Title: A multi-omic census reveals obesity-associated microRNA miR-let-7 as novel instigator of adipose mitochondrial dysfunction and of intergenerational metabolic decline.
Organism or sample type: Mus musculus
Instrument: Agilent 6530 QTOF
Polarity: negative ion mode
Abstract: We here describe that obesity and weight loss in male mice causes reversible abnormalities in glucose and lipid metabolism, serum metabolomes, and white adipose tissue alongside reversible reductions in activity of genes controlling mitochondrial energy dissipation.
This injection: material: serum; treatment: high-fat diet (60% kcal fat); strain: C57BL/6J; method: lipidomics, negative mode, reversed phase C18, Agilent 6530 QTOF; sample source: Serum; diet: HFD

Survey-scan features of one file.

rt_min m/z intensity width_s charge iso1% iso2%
4.12 1079.682 4.0e3 5 1 64 -
4.14 602.485 4.3e4 5 1 39 14
4.18 759.567 4.6e4 6 1 44 13
4.18 841.569 6.0e3 6 1 55 21
4.20 859.533 4.8e4 11 1 45 15
4.21 887.618 5.2e3 6 1 60 27
4.25 883.535 1.1e5 6 1 53 16
4.25 965.536 7.0e3 6 1 55 19
4.26 745.504 8.4e3 5 1 46 -
4.28 747.566 2.3e4 6 1 46 12
4.28 465.311 7.0e3 14 1 36 17
4.29 1063.688 1.0e4 6 1 66 25
4.30 777.577 3.5e3 6 1 44 -
4.33 616.500 3.8e3 6 1 38 23
4.37 835.535 1.9e4 5 1 47 15
4.38 871.534 1.5e4 5 1 51 16
4.39 700.538 7.3e3 5 1 45 16
4.40 742.540 4.5e3 6 1 51 20
4.41 158.979 2.2e4 78 1 18 -
4.42 311.299 1.3e4 6 1 25 -
4.44 768.541 1.3e4 6 1 48 40
4.44 846.558 9.2e3 6 1 50 19
4.44 822.594 4.9e3 6 1 44 17
4.45 732.565 9.3e4 5 1 42 12
4.45 814.566 1.0e4 5 1 56 26
4.45 469.032 4.2e3 80 - - -
4.45 795.558 4.2e3 5 1 51 21
4.49 1426.838 9.8e3 5 1 72 38
4.51 788.546 6.2e3 6 1 51 37
4.52 305.027 2.0e4 203 1 11 -
4.52 446.379 1.4e4 6 1 33 7
4.52 387.030 9.1e3 106 - - -
4.53 445.371 8.7e3 5 - - -
4.55 337.315 9.9e3 5 1 24 -
4.55 519.371 7.5e3 5 1 36 -
4.55 156.998 4.8e3 4 - - -
4.55 919.571 3.9e3 5 - - -
4.55 812.546 3.8e3 6 1 47 -
4.56 761.583 1.9e5 5 1 44 12
4.56 843.585 2.0e4 5 1 55 15
4.56 171.031 1.5e4 8 1 6 -
4.56 445.204 1.4e4 78 1 27 -
4.56 925.587 7.0e3 5 1 52 20
4.57 747.525 8.5e3 5 1 47 17
4.57 687.546 6.1e3 5 1 39 16
4.57 943.553 8.0e3 4 1 57 21
4.58 709.504 5.1e3 5 1 53 19
4.59 861.551 2.6e5 4 1 49 15
4.59 684.543 4.0e3 3 1 41 -
4.60 627.502 9.2e4 5 1 44 -
4.61 537.382 2.1e4 6 1 35 8
4.63 909.550 4.0e4 6 1 55 -
4.63 1043.538 4.0e3 8 - - -
4.64 885.552 2.7e6 7 1 54 17
4.64 885.781 2.3e5 6 1 51 13
4.66 1049.555 7.4e3 10 - - -
4.66 1065.521 3.8e3 9 - - -
4.67 967.553 3.7e4 10 1 55 -
4.67 629.512 1.1e4 10 1 45 -
4.67 830.561 7.6e3 8 1 52 16
4.69 1050.558 4.6e3 10 1 39 -
4.70 828.547 1.5e4 5 1 50 -
4.70 717.571 6.5e3 7 - - -
4.70 752.539 6.1e3 9 1 46 -
4.70 777.556 4.5e3 6 1 46 -
4.70 751.533 4.5e3 7 - - -
4.71 804.584 6.8e3 5 1 56 -
4.72 750.531 9.3e3 6 - - -
4.73 714.554 8.4e4 6 1 44 22
4.74 915.600 8.3e3 5 1 59 24
4.75 796.556 5.1e3 6 1 55 24
4.75 896.564 4.5e3 14 1 60 -
4.76 479.377 4.5e4 5 1 32 7
4.76 899.566 6.6e3 7 1 53 21
4.76 659.514 6.1e3 7 1 43 -
4.77 814.561 2.8e4 15 1 50 -
4.77 293.181 1.7e4 10 1 21 -
4.77 561.380 9.1e3 4 1 33 -
4.78 911.565 3.4e4 5 1 57 18
4.78 158.979 2.6e4 10 1 16 6
4.78 277.188 1.0e4 8 1 20 -
4.78 309.178 8.6e3 7 1 25 60
4.78 401.140 6.0e3 7 1 23 -
4.78 248.965 5.2e3 12 - - -
4.78 181.075 4.3e3 18 - - -
4.78 325.188 4.2e3 6 1 27 -
4.79 223.024 4.1e4 22 - - -
4.79 299.010 2.8e4 9 1 11 -
4.79 489.378 2.6e4 7 1 30 -
4.79 127.005 2.3e4 6 - - -
4.79 838.561 2.1e4 11 1 52 -
4.79 143.995 1.9e4 6 - - -
4.79 381.013 1.5e4 8 1 14 -
4.79 265.152 1.5e4 6 1 16 9
4.79 463.015 1.3e4 7 1 18 -
4.79 341.114 1.2e4 7 - - -
4.79 305.219 1.2e4 8 1 20 -
4.79 400.149 1.2e4 7 - - -
4.79 291.204 1.1e4 7 1 20 -
4.79 422.134 7.7e3 6 - - -
4.79 61.992 7.2e3 6 - - -
4.79 469.032 6.7e3 8 1 16 -
4.79 353.206 6.4e3 8 - - -
4.79 376.105 6.3e3 7 - - -
4.79 291.012 5.6e3 8 - - -
4.79 337.231 5.0e3 6 - - -
4.79 375.182 4.9e3 10 - - -
4.79 855.539 4.6e3 5 - - -
4.79 397.230 4.3e3 7 - - -
4.79 101.005 4.1e3 7 - - -
4.79 482.153 3.7e3 6 - - -
4.79 445.366 3.6e3 9 - - -
4.79 174.006 3.6e3 9 - - -
4.79 359.190 3.5e3 6 - - -
4.80 171.031 5.1e4 7 1 7 -
4.80 773.535 4.9e4 4 1 49 16
4.80 305.027 3.9e4 18 1 11 3
4.80 194.993 3.2e4 10 1 6 -
4.80 387.030 2.0e4 8 1 13 5
4.80 787.597 1.0e4 4 - - -
4.80 201.040 1.0e4 22 - - -
4.80 89.028 9.2e3 8 - - -
4.80 116.976 7.6e3 5 - - -
4.80 488.382 6.2e3 7 - - -
4.80 179.060 6.0e3 7 - - -
4.80 802.563 5.6e3 5 1 56 -
4.80 319.234 5.6e3 7 1 24 -
4.80 283.037 4.7e3 7 1 24 -
4.80 253.038 4.5e3 6 - - -
4.80 545.018 4.0e3 8 - - -
4.80 155.006 3.9e3 10 - - -
4.80 374.997 3.9e3 7 - - -
4.80 373.015 3.8e3 7 - - -
4.80 764.588 3.6e3 3 - - -
4.81 763.595 6.9e3 4 - - -
4.81 340.130 6.1e3 7 - - -
4.81 157.004 6.1e3 4 - - -
4.81 449.154 3.7e3 7 - - -
4.81 888.569 1.3e5 5 1 30 6
4.81 112.989 7.9e4 21 - - -
4.81 969.562 8.6e3 16 1 54 -
4.82 100.937 1.3e4 10 - - -
4.83 507.370 4.7e3 11 1 40 -
4.84 797.538 4.2e3 4 1 43 -
4.85 445.203 2.4e4 27 1 23 -
4.85 68.999 8.3e3 13 - - -
4.85 465.312 4.6e3 25 1 32 -
4.86 157.000 6.8e3 12 - - -
4.89 425.366 3.5e3 25 1 38 -
4.90 736.524 3.5e3 9 1 45 -
4.90 922.579 1.2e4 6 1 61 19
4.91 840.578 1.0e5 6 1 51 15
4.91 790.562 1.3e4 9 1 46 16
4.91 812.551 1.2e4 7 1 51 -
4.91 1004.582 4.1e3 7 1 70 24
4.92 744.561 3.9e3 16 1 44 -
4.93 758.580 8.7e4 6 1 46 14
4.93 698.559 8.6e4 6 1 44 13
4.93 863.566 2.3e4 6 - - -
4.93 788.591 1.1e4 7 1 50 -
4.93 734.536 6.2e3 8 - - -
4.95 864.576 1.1e5 7 1 49 15
4.95 912.575 1.3e4 6 - - -
4.95 1028.581 4.2e3 8 1 60 -
4.95 871.572 3.7e3 8 1 86 -
4.96 946.579 1.3e4 7 1 50 20
4.99 828.578 4.7e3 6 1 45 -
5.01 570.513 4.1e3 6 - - -
5.03 239.100 3.7e3 17 - - -
5.05 1454.868 8.3e3 4 1 83 40
5.05 409.314 3.6e3 26 1 39 -
5.06 980.582 7.0e3 3 1 59 21
5.06 157.004 4.9e3 6 - - -
5.07 761.593 4.3e3 6 - - -
5.08 898.580 3.5e4 7 1 56 19
5.08 913.581 1.6e4 5 1 65 22
5.08 974.567 4.1e3 6 1 47 18
5.10 738.510 9.2e3 6 1 47 16
5.10 792.543 5.0e3 10 1 52 40
5.10 760.494 3.7e3 6 1 52 -
5.10 1574.132 1.8e4 4 1 100 51
5.11 816.578 1.1e6 6 1 50 14
5.11 816.798 8.5e4 3 - - -
5.11 742.541 1.7e4 6 1 47 14
5.11 846.587 1.2e4 6 1 50 18
5.11 870.553 1.2e4 5 1 55 -
5.11 802.561 9.4e3 6 1 53 -
5.11 876.598 5.7e3 6 1 51 -
5.11 234.980 4.1e3 16 - - -
5.13 762.510 1.1e4 6 1 51 -
5.14 775.551 6.9e3 6 1 57 20
5.14 786.509 6.8e3 6 1 55 17
5.15 1598.131 9.0e3 5 1 105 54
5.15 871.583 6.2e3 6 - - -
5.16 864.578 4.6e5 6 1 51 16
5.16 918.549 4.4e3 8 1 59 21
5.17 946.579 1.0e4 10 1 58 -
5.17 790.545 7.7e3 4 1 55 -
5.17 850.564 3.7e3 7 1 59 -
5.18 840.578 8.1e5 6 1 53 -
